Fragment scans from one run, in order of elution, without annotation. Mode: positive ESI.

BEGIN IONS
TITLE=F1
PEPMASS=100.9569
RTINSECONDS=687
58.029 50
59.032 27
59.060 999
60.044 133
END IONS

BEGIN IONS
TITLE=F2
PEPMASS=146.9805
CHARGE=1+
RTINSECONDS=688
64.927 999
79.054 65
95.049 26
105.953 141
106.065 21
123.964 100
124.015 27
132.068 30
END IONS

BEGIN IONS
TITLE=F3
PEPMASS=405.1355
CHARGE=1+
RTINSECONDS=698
65.000 30
115.964 999
116.984 27
128.001 100
131.001 70
133.976 73
139.988 37
140.000 48
143.001 140
145.016 191
147.109 27
154.017 35
155.037 73
155.996 40
157.016 27
171.032 30
173.048 28
181.054 49
195.921 45
211.101 59
213.933 101
396.090 29
END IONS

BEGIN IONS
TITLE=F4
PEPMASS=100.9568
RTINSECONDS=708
58.029 39
59.060 999
60.044 112
END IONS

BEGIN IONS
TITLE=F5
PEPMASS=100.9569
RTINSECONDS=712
58.029 48
59.032 28
59.060 999
60.044 116
END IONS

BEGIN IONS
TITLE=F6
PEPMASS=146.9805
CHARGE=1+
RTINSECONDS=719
64.927 999
79.054 52
105.954 157
123.964 97
132.068 22
END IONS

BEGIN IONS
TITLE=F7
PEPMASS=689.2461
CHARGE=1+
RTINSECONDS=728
82.003 26
137.868 28
246.794 29
273.080 26
400.154 53
428.346 28
429.192 284
454.951 28
455.167 55
457.031 28
457.186 87
473.181 288
483.169 55
500.174 33
501.177 420
502.185 117
511.206 32
512.204 41
527.155 79
530.251 121
539.192 188
540.193 150
557.235 180
558.246 390
574.241 129
585.234 594
586.235 168
601.227 79
602.237 999
615.238 49
643.239 239
END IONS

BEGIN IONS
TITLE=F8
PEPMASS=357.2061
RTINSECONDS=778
69.070 81
74.937 111
92.948 75
109.946 69
115.964 999
120.837 53
133.064 108
133.974 149
135.045 81
156.990 83
181.084 60
233.081 159
235.098 78
255.101 113
273.112 211
287.129 73
288.137 156
289.146 66
END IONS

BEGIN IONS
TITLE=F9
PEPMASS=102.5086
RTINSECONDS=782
56.965 999
70.013 32
79.018 62
END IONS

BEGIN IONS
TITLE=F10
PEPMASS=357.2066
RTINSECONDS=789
74.938 110
92.948 74
93.070 67
104.948 40
115.964 999
133.975 234
156.990 53
165.177 50
181.088 74
221.082 95
299.130 101
END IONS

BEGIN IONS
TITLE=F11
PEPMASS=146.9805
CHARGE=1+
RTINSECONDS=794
64.927 999
79.054 37
105.954 159
123.964 109
END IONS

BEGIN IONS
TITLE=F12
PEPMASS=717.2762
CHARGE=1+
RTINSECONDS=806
89.061 70
95.087 56
117.087 37
119.047 39
133.088 45
151.113 34
455.182 65
483.176 131
500.120 132
527.168 270
528.169 185
529.213 45
539.205 201
540.208 222
551.167 58
557.247 228
576.511 58
583.217 39
585.248 999
586.250 383
615.250 61
629.241 191
630.281 211
643.254 497
658.273 133
671.249 71
END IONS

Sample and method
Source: Piper fimbriulatum
Study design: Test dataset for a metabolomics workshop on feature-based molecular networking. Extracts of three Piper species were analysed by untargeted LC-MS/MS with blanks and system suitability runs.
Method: Orbitrap ID-X, LC-MS/MS
Data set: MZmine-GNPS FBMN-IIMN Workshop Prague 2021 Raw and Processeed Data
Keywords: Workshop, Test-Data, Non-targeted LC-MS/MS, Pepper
